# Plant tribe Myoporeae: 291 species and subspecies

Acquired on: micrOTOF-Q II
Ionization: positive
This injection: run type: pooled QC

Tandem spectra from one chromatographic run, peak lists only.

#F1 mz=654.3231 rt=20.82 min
132.112:5 219.160:5 303.771:6 328.333:19 329.302:5 581.232:19 582.234:9 582.325:5 637.302:100 638.304:40 639.311:8

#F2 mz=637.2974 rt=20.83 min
81.069:3 161.156:3 233.169:3 303.247:3 337.031:3 375.967:3 525.128:4 525.182:14 527.293:3 581.246:87 582.244:27 582.392:5 583.300:3 583.359:5 637.306:100

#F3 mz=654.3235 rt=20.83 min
232.118:5 243.149:5 328.326:8 526.237:5 532.355:5 581.241:14 582.243:10 601.405:5 637.301:100 638.310:34 638.405:14 639.311:6

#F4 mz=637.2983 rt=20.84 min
175.108:3 393.089:9 410.229:3 525.183:11 526.181:4 581.240:88 581.536:3 582.241:39 583.255:6 583.409:3 637.299:100

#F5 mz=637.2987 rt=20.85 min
337.027:4 363.207:4 393.079:5 525.181:11 525.279:3 580.243:3 581.242:79 581.392:9 582.246:32 583.249:5 635.433:3 637.306:100

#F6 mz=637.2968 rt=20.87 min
69.076:4 207.091:4 337.077:5 393.081:8 525.173:10 581.243:69 582.238:30 583.236:12 637.304:100

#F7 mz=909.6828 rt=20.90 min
177.178:4 193.186:4 203.182:7 205.164:8 217.206:4 247.207:4 249.223:5 409.348:81 410.353:17 411.345:8 437.337:45 438.347:7 439.353:6 455.352:100 455.501:7 456.360:30 457.359:5 589.309:4

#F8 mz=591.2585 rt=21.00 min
122.109:4 175.183:5 591.257:100

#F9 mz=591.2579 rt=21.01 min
147.134:5 187.176:6 537.411:5 591.264:100

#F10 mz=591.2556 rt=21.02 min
207.157:5 591.256:100

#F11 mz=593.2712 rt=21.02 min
106.042:4 533.253:4 591.267:37 593.269:100

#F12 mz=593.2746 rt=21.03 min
591.257:25 593.271:100

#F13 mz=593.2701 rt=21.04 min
221.202:2 307.179:1 476.081:1 528.912:1 533.246:2 591.268:13 593.274:100

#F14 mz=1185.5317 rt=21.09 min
591.261:3 592.279:4 592.340:3 593.277:100 594.278:32 595.278:13 595.358:6

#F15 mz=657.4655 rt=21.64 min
109.104:8 145.101:10 159.121:9 175.165:6 185.238:5 189.097:5 199.153:5 201.177:5 255.210:29 256.217:6 257.230:17 258.240:6 273.222:63 274.218:13 285.221:32 286.222:7 295.284:5 301.217:53 302.215:12 302.257:6 303.218:8 304.234:6 319.226:15 596.166:12 603.446:100 604.439:83 605.445:8 621.442:8

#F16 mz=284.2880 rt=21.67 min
81.067:36 83.085:39 88.076:100 102.093:59 116.109:29 125.097:17 131.080:19 153.143:18

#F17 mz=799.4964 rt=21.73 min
241.222:6 259.198:6 262.264:6 267.204:6 285.224:13 286.227:5 303.230:100 303.359:7 304.236:16 497.269:9

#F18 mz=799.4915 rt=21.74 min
123.133:5 135.129:5 257.249:5 259.235:4 267.213:9 275.231:5 285.227:11 286.222:5 303.232:100 304.241:24 305.234:9 497.272:7 499.277:5 676.138:4

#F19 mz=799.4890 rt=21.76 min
100.077:5 101.087:6 207.136:5 227.181:8 259.217:6 267.215:7 267.260:6 268.273:5 285.229:15 303.235:100 303.294:9 304.234:17 497.266:6

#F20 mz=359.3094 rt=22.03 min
57.068:6 67.053:27 69.069:20 71.085:100 72.086:5 75.048:4 81.070:16 82.072:6 83.085:33 85.101:50 89.062:3 95.086:65 96.086:11 97.100:23 99.116:10 109.100:37 111.115:16 113.128:6 121.082:3 123.118:16 125.130:5 127.148:3 137.136:5 249.258:5 267.271:12 268.270:3 285.288:3 341.305:15

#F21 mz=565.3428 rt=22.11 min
71.082:6 137.136:8 267.267:6 343.218:14 429.225:100 429.387:5 430.228:30

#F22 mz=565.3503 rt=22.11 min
220.176:6 241.052:7 343.227:10 429.226:100 429.350:8 430.230:27 433.265:7 548.503:5

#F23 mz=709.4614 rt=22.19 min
81.071:6 123.080:4 123.119:3 139.135:3 163.147:4 173.128:6 201.163:5 221.151:4 227.178:9 229.158:5 241.203:5 259.203:7 267.207:11 285.218:24 286.217:5 303.231:100 304.229:16 305.238:4

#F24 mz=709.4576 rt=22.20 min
81.069:6 109.079:4 123.117:4 135.115:3 179.143:7 191.151:4 201.162:5 205.165:3 207.154:3 257.190:4 259.201:3 267.213:9 275.234:4 285.219:20 286.229:5 289.217:4 303.234:100 304.234:25 358.085:4

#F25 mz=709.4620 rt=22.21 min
81.070:5 123.078:3 137.097:4 179.143:3 207.135:4 221.153:4 227.180:4 241.193:3 257.224:5 267.204:11 275.236:4 285.220:19 286.227:8 303.232:100 304.235:30

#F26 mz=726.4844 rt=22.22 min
135.115:4 149.139:5 165.089:3 179.144:3 185.130:4 189.186:3 215.136:3 267.203:9 285.221:22 286.214:3 303.234:100 304.234:26 313.260:3 709.476:6

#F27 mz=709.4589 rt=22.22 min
81.071:4 95.083:5 109.065:5 135.117:8 149.136:3 161.134:4 179.145:8 227.179:3 257.227:4 267.209:11 285.224:21 286.218:4 303.232:100 304.237:19

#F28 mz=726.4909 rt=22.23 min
95.086:5 111.083:3 135.115:7 145.099:3 147.111:4 161.128:5 178.156:3 179.141:3 185.158:3 227.128:3 245.145:6 245.213:3 259.200:3 267.207:10 285.220:21 303.231:100 304.236:21 313.280:5 407.240:4

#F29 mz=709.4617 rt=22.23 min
81.068:3 109.064:3 123.115:4 135.117:4 137.097:4 179.140:5 257.230:3 267.211:9 268.210:4 275.249:3 285.219:18 286.224:5 303.232:100 304.236:17 305.241:3

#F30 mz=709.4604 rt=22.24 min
81.071:4 107.087:3 135.115:4 161.133:5 227.178:3 257.228:3 259.208:3 267.212:9 268.216:4 285.223:17 286.226:3 303.231:100 304.235:27
